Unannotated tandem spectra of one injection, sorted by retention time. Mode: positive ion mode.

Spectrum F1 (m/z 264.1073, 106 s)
s (20-100%): [150.0764]
m (5-20%): [115.0523,121.0499,123.0617,124.0394,130.9964,132.0783,132.9305,132.9902,136.0090,136.9343,142.0439,151.0759,158.9264,168.9600,171.0670,190.9233,194.9037,196.9205,201.9172,207.9025,224.8760,239.9408,241.1075]
w (0-5%): [210.8889]

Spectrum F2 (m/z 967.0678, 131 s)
s (20-100%): [922.0079,923.0175]
m (5-20%): [107.9669,158.9615,457.1248,549.8668,679.7921,700.2749,811.0312,816.8054,866.7803,923.6442,923.9648,924.0494,924.3580,925.3203]
w (0-5%): [919.1377,922.5497]

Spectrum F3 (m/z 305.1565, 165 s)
s (20-100%): [305.1571]
m (5-20%): [109.0658,110.0720,112.9912,119.0832,121.0676,121.1049,131.0035,135.9976,140.9268,143.0326,163.0247,166.9973,173.0800,176.8999,176.9608,179.0691,179.8849,186.0521,190.8989,193.9023,203.0163,207.0514,212.0845,226.9073,235.0341,235.9075,237.9016,237.9968,238.9495,244.9156,252.9304,274.8878,274.9175,284.9128,300.9200]

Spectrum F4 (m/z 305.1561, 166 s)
s (20-100%): [305.1559]
m (5-20%): [101.9505,113.0569,122.0749,127.9646,139.0034,142.9756,147.0424,154.0499,158.9319,168.9319,175.0284,177.0669,189.0388,195.0293,197.0690,204.9493,213.8476,215.0279,223.1341,231.0000,231.1210,235.1014,251.7736,258.9481,261.1400,262.9248,263.9099,266.1260,267.1006,291.0564]
w (0-5%): [186.9600,204.9835]

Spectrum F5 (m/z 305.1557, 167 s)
s (20-100%): [305.1570]
m (5-20%): [101.9552,112.1172,121.0699,134.9415,139.0831,156.0845,176.0831,195.0931,197.9080,209.0898,211.0888,215.9305,220.9603,230.9938,237.8435,252.0357,263.9099,266.8894]
w (0-5%): [126.0224,129.0994,165.0946,168.0613,194.9236,225.1631,238.2979,277.0271,285.3095,293.0629]

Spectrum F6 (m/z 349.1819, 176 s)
s (20-100%): [349.1833]
m (5-20%): [121.0895,134.0666,135.0500,136.9182,139.0361,142.1201,155.0518,158.9543,160.0652,162.0935,169.0456,173.0800,174.9019,184.9516,186.0847,200.1005,207.0457,212.0526,213.0217,225.1570,231.0330,232.1475,241.0924,256.9852,269.1471,269.9476,283.1084,283.9261,286.0999,298.9864,305.9363,347.1660]

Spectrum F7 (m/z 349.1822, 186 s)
s (20-100%): [349.1789]
m (5-20%): [98.9830,101.9491,111.0764,121.0301,122.0967,127.0543,136.0788,141.0638,142.0963,169.0610,169.9964,185.0489,192.0940,197.0519,197.1273,207.0169,217.1280,220.1029,220.9186,221.9195,227.0451,239.1094,240.9038,246.1055,257.0712,264.0809,272.9772,273.9415,292.1502,300.9061,307.0964,321.0233,342.2368]

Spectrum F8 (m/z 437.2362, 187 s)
s (20-100%): [294.0753,374.0196,437.2364]
m (5-20%): [102.0596,113.0588,127.0318,129.0970,140.9882,158.0847,169.1283,171.0828,188.0307,194.1156,200.1425,229.0406,229.1039,230.0840,233.0670,237.1255,242.1595,255.0013,260.9756,267.9449,284.1137,291.1034,297.9204,299.2065,307.0580,311.0254,321.0336,331.1503,340.0300,360.1900,364.1516,435.0303,435.1698]

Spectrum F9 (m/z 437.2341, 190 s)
s (20-100%): [129.1026,321.0415,329.9856,366.1525,437.2343]
m (5-20%): [101.9492,111.0430,142.9946,160.9832,175.9088,178.9947,182.1315,201.1266,215.0658,222.8933,230.0994,231.0573,238.1566,241.1265,249.1530,254.0459,268.0155,269.1799,288.9178,295.1004,295.9318,321.1307,331.1254,346.2361,361.0976,379.9748,381.1550,390.8124,397.1843,416.8487,421.1383]

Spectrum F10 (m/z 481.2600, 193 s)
s (20-100%): [481.2632]
m (5-20%): [107.9734,120.0779,133.0915,139.9977,141.0995,143.0470,170.0538,178.9921,207.0001,207.1490,215.9978,220.1033,221.1231,225.1214,241.1232,263.1410,271.0575,277.0868,278.9650,281.1298,286.8884,289.0769,305.8740,321.1664,322.8700,333.8472,339.2323,360.8292,362.9038,366.0917,367.0180,389.7746,404.9163,444.2152,477.9700]

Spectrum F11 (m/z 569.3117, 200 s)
s (20-100%): [567.1616,569.3173]
m (5-20%): [120.0800,129.1039,177.0959,182.0804,187.1586,195.9697,197.1248,209.0868,216.1089,219.1387,239.0911,248.9017,254.1157,261.1302,300.9167,313.0507,332.1075,336.9998,341.1519,348.0901,385.3706,410.9701,422.3930,450.2798,460.9934,467.8384,475.2065,478.0481,478.1569,498.1760,511.1500,537.1324,539.2100,560.2912]

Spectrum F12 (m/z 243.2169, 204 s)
s (20-100%): [95.0858,114.1045,183.1868,184.1684]
m (5-20%): [96.0900,97.0776,98.0644,106.0033,108.9992,112.9911,113.0977,114.9563,115.0886,117.0074,118.0627,120.0863,125.0589,130.0688,130.1236,135.9673,142.1246,144.0744,151.0190,154.0817,156.1339,158.9265,158.9716,170.0405,174.9490,182.9728,185.1747,197.0518,198.1428,218.9233,226.2001,228.1108]

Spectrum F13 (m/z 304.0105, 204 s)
s (20-100%): [101.9490,110.0969,129.0178,149.0677,159.0018,160.9828,162.0705,178.1088,178.9118,186.9406,194.1460,197.0099,203.1720,207.0540,207.0941,222.9820,223.9221,227.0900,227.8764,228.9171,229.1490,238.9185,241.9333,242.1005,244.0677,259.9573,260.1306,260.9305,261.0430,265.9534,285.1275,285.1712,292.8818,301.9113,302.1050,304.0071]

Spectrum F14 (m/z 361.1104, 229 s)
s (20-100%): [103.0066,218.9409,231.9471,289.0690,302.0719,361.1132]
m (5-20%): [147.0927,159.1222,160.9247,161.0586,162.9889,164.1010,172.1176,181.9861,182.0747,184.9486,188.9185,201.9427,204.8889,207.0568,210.1583,211.9595,218.0261,223.0830,223.9131,232.0774,256.9370,265.0323,275.9410,277.0430,290.0684,303.0789,304.0640,344.2791,356.9224]

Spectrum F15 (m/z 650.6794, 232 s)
s (20-100%): [120.0810,129.1031]
m (5-20%): [100.0234,103.0513,104.0578,111.0829,112.0709,115.0889,130.1054,186.1271,207.1232,258.9384,269.1898,296.8947,307.9100,308.1545,310.9241,317.1311,319.9941,337.1899,385.2067,404.2637,501.8609,504.0435,519.9845,532.8150,562.9232,603.0798,617.1880,647.2652]

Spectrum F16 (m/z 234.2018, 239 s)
s (20-100%): [225.1991]
m (5-20%): [99.9874,108.1036,119.0875,124.0529,124.1087,124.9856,125.9374,141.1088,146.9987,147.1315,150.1235,153.0633,156.9309,158.1026,159.1124,160.0451,160.1199,161.1396,162.1365,168.0457,170.9267,171.1219,175.1125,181.0399,182.0803,182.1475,182.9541,187.0714,212.0091,216.0941,219.0708,226.2018,227.0602,232.1626,234.2003]

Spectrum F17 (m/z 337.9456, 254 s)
s (20-100%): [146.0617,149.0827,194.0263,209.0489,210.0614,223.0097,244.9723,258.9746,274.0014,275.0042]
m (5-20%): [112.9912,118.0085,121.0677,123.0199,123.0818,132.0602,136.0719,147.0688,152.0825,157.0905,165.0363,167.0308,177.0771,178.0355,179.1650,184.0028,195.0430,206.9340,207.1030,211.0603,212.0555,214.0424,241.9832,260.8987,262.9697,276.9938]

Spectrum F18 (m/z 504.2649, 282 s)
s (20-100%): [504.2623]
m (5-20%): [327.1243,337.2550,342.1482,442.2241,453.7571,486.2478,487.2533,492.2009]
w (0-5%): [206.9252,244.1672,245.0855,258.9827,275.0888,293.1884,296.3250,321.0231,353.1426,354.1382,388.6940,393.0930,393.1601,395.1198,405.1717,409.1433,430.0425,443.2584,450.2200,460.2195,466.2118,467.2050,476.2562,486.4120,488.2484,488.2913,502.2969]

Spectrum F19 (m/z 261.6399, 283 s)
s (20-100%): [109.0990,121.0960,126.9712,133.1027,135.0245,142.0108,144.0912,177.1222,178.0717,178.9997,183.0294,185.1301,190.0061,200.1397,204.9518,217.1045,230.1715,233.1004,248.1328]

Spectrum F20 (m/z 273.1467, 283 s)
s (20-100%): [107.0845,113.9840,144.0314,174.0841,179.1062,203.0444,204.1178,206.1203,212.2495,213.1638,214.1121,216.0998,222.1359,231.1392,231.9199,242.0603,244.1311,250.1368,253.1370,262.1407]

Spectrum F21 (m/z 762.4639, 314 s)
s (20-100%): [196.1346,197.1317,745.4400]
m (5-20%): [135.0042,158.9648,164.9186,196.7817,225.1253,226.1203,226.9598,288.9066,294.9439,344.9347,380.8646,411.2572,421.1189,456.7868,458.8862,485.1595,545.8495,561.8578,562.0654,577.8438,581.8405,597.8144,603.3842,605.7771,611.7726,625.8521,633.8134,675.8690,740.4855,745.5958,747.4700,759.3254,762.4587]

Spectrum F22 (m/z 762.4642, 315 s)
s (20-100%): [196.1323,197.1375,745.4363,746.4246,762.4669]
m (5-20%): [107.9681,111.1165,139.1114,198.1349,203.0563,283.0920,354.8960,355.9653,360.8898,408.2405,419.2457,467.2621,471.8204,472.8541,477.8571,489.8781,525.1575,535.2113,550.8771,589.3041,597.2928,606.3787,618.8606,635.3264,652.8114,654.3174,725.7576,733.9136,745.9423,747.4651,748.4120]

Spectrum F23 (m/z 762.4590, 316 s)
s (20-100%): [196.1330,196.1676,197.1348,492.8468,528.0024,704.1849,745.4431,746.4490]
m (5-20%): [201.2114,220.9338,226.9615,288.9145,298.9695,343.8887,350.1578,358.1237,416.1624,418.8992,424.9165,434.0187,435.3656,441.2170,527.0745,549.4438,577.8043,594.7952,611.8206,612.9927,637.5302,698.1352,720.0106,730.3862,745.0400,747.4600,756.8196,762.4543]

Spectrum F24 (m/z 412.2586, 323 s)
s (20-100%): [159.1167,183.0425,201.0530,211.0729,212.0778,225.0899,227.0693,229.0844,242.0955,243.1005,274.1183,285.0911,285.1475,286.1534]
m (5-20%): [135.1149,145.1013,161.0640,163.0349,176.0382,189.0940,190.9073,191.0695,197.0580,202.0959,213.0508,215.0680,218.0853,220.0707,226.0928,232.0958,241.0833,241.1296,251.1581,270.1146,304.0840,330.1736]

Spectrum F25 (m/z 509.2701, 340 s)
s (20-100%): [509.2741]
m (5-20%): [90.9844,130.0735,137.1326,146.0617,147.1146,184.0703,200.0414,215.1386,221.1022,236.9265,237.0399,239.1772,251.1611,255.1731,306.1487,313.2126,321.0948,326.8801,333.6542,339.1733,359.2504,365.1324,380.9994,391.0837,423.6986,427.2331,432.2332,435.3046,447.2653,449.3005,451.2980,473.2042,492.3429,506.3199,507.2742]

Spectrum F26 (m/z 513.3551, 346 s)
s (20-100%): [513.3544]
m (5-20%): [111.0786,157.1030,161.0992,169.1207,175.0361,184.0730,195.0430,200.9459,205.1201,219.0061,225.9580,243.0555,253.1837,269.1308,277.9286,311.2890,332.8658,343.1839,344.0545,360.2167,365.2807,374.1816,394.8474,401.0367,409.1841,412.1524,413.2805,424.3297,425.3142,429.2371,448.2339,455.2640,457.2407,472.3214,511.2444]

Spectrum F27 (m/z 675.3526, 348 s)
s (20-100%): [675.3597]
m (5-20%): [121.0985,127.0747,135.1150,185.0195,200.9462,237.0003,239.1252,274.9113,304.9177,311.9323,326.8949,333.1677,383.9580,384.1881,398.8999,404.9205,492.8824,498.3853,503.2666,508.1314,513.2945,518.2300,518.5699,520.9837,526.8829,538.1205,586.1536,603.8135,606.9081,608.2964,611.1909,630.9247,635.2762,673.4797]

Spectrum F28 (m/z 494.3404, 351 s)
s (20-100%): [104.1066,184.0721,494.3352]
m (5-20%): [107.0880,124.9939,133.1028,137.0533,151.1513,163.0170,167.9897,185.0713,200.1342,201.1660,203.1779,222.9377,236.1470,258.1081,287.0499,305.1709,311.2595,313.1245,319.1861,333.1635,333.2470,347.2067,360.2997,382.8857,423.2561,431.9890,455.3127,457.0448,461.1384,476.3348,477.3083,478.0738,491.3187]

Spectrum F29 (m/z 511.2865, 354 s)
s (20-100%): [511.2899]
m (5-20%): [90.9748,98.9850,104.1125,109.0658,109.0990,159.1098,161.1293,175.1466,181.0880,181.9943,194.0879,211.0191,220.9363,231.2083,255.2270,263.1567,265.8789,266.0866,277.2251,284.1674,292.9161,296.9422,311.1518,321.0911,325.1155,351.2460,353.1504,379.1680,380.1567,400.8571,430.0676,442.1532,473.3077,485.2805,490.0798]

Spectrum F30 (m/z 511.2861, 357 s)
s (20-100%): [104.1105,511.2913]
m (5-20%): [163.0704,166.0189,188.9707,206.9311,228.1111,231.9171,249.1434,250.9498,269.0067,285.1379,313.0963,321.0734,328.9378,343.1396,402.2012,413.1833,427.2535,437.1876,442.2957,469.2899,480.4833,508.6960]
w (0-5%): [307.1698,340.8614,361.7026,495.2749]

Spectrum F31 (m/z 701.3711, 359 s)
s (20-100%): [370.2229,701.3735]
m (5-20%): [107.9650,134.0435,221.1494,282.8338,287.2319,295.1548,307.2499,356.9003,365.3148,377.1670,379.2726,405.1961,414.9610,435.2671,437.0127,454.8222,458.2794,480.1429,505.3842,512.1940,516.8256,526.7860,542.3521,564.1461,566.3557,571.0780,586.8755,590.0715,593.1259,600.2575,617.2367,636.2385,651.1943,686.2957]

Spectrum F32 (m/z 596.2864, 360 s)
s (20-100%): [596.2875]
m (5-20%): [149.0956,151.0753,155.0145,158.9642,167.1052,171.1088,173.0773,185.0732,199.1162,207.2059,222.1508,228.1439,236.9232,288.0587,293.0454,300.6920,321.1873,337.1199,376.1433,381.2050,383.2204,407.2496,417.2910,431.2321,454.8560,466.2335,491.2611,493.2657,505.2049,517.0380,521.2427,529.2415,576.2352,594.2651,594.3185]

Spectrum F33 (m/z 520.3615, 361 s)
s (20-100%): [520.3621]
m (5-20%): [109.1051,119.0526,184.0700,191.1378,204.1176,209.9102,236.0765,236.1496,237.1495,259.1235,290.1463,291.1540,297.0413,298.8826,299.2543,311.2568,315.9229,323.1802,330.1511,337.2619,347.1060,367.1843,381.1191,385.9872,432.4890,433.2260,435.1253,441.0695,443.8240,451.9866,454.2615,459.2421,501.3426,502.3686,511.3289]

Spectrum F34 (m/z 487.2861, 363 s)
s (20-100%): [126.0294,487.2870]
m (5-20%): [104.1103,105.0689,108.0248,111.0784,116.1092,120.0885,135.0799,136.9972,146.1071,147.1096,157.1027,161.1318,164.0475,181.9968,182.0635,195.1010,200.9597,215.0770,219.9846,249.0928,283.0544,368.0697,399.0975,409.2116,417.2379,431.0748,439.1657,443.8702,445.2292,445.2843,451.2677,461.2104,470.3374,483.2304]

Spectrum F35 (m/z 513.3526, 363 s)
s (20-100%): [175.0938,216.9196,249.1870,365.1622,372.8963,455.2462,457.2570,513.3578]
m (5-20%): [107.9649,124.9986,142.9348,158.9616,176.9844,184.0700,190.9206,245.1384,271.0601,282.9205,295.0143,342.1812,390.8903,413.2717,421.2068,424.3413,429.2586,434.1462,439.2074,443.1745,443.5055,457.3250,471.3134,483.3311,496.3421,511.0410,511.3406,511.3830]

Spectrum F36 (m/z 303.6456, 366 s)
s (20-100%): [91.0544,93.0688,106.0748,113.9958,118.9852,125.0022,131.0874,133.0704,135.1144,139.0298,158.0394,158.9639,162.9429,166.9377,167.0423,169.0865,174.9488,177.0557,179.1059,184.0752,185.0937,201.9849,210.9724,211.0389,212.2395,235.1280,237.0515,240.1008,241.0392,242.9153,245.0727,253.1640,258.2654,262.0049,294.0440]

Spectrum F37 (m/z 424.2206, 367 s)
s (20-100%): [349.1147,424.2230]
m (5-20%): [105.0750,111.0448,135.0035,156.0393,176.1460,181.0154,184.0753,197.1326,214.9221,236.1669,236.9566,240.2305,292.2314,301.1577,302.9320,309.1325,314.1883,315.2616,318.8798,333.9588,337.1926,339.2129,359.1817,360.0761,364.0447,364.1928,364.2612,365.1886,369.3573,379.2176,381.2550,388.2434,389.2558,390.2568]

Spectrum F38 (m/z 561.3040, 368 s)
s (20-100%): [561.3032]
m (5-20%): [98.9870,196.9514,215.1414,286.9723,288.9175,293.0456,297.2339,317.0315,361.2371,361.2777,363.8670,385.1437,422.1882,430.8192,487.1984]
w (0-5%): [155.0146,160.0450,173.0721,178.1116,201.1095,246.1149,249.1716,269.1046,282.9041,304.2329,305.1396,323.2344,345.2071,363.0854,396.9142,400.2518,425.1375,438.9494,506.2570,559.3452]

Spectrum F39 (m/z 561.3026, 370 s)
s (20-100%): [104.1080,561.3068]
m (5-20%): [110.0639,141.0737,155.0101,157.1009,173.0125,184.0681,185.0360,203.1076,220.9430,224.0391,276.1671,290.1544,293.1385,293.1862,297.1147,305.1996,307.1881,319.1622,321.9736,350.8961,377.2532,382.6688,399.2570,421.2004,423.1469,447.2454,453.8861,469.1921,472.1713,479.1202,479.3816,527.2765,537.1522,541.3624]

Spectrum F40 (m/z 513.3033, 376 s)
s (20-100%): [457.2709,513.3046]
m (5-20%): [118.0518,124.9990,158.9644,173.0775,181.9952,182.0536,184.0735,185.0410,224.0744,229.1313,243.9376,246.0777,246.9151,249.1781,271.2082,289.1648,308.9130,319.2255,341.1152,350.3216,358.1801,365.2011,375.1641,377.9021,382.8159,387.2835,409.2326,451.2222,458.2720,459.1793,471.0768,485.1803,510.3855,511.3661]

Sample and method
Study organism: Scleractinia
Acquired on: maXis
Preparation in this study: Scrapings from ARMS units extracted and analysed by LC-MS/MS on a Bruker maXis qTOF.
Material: ARMS unit scrapings
Method: maXis qTOF LC-MS
Setting: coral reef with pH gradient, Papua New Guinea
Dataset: Papua New Guinea pH gradient ARMS
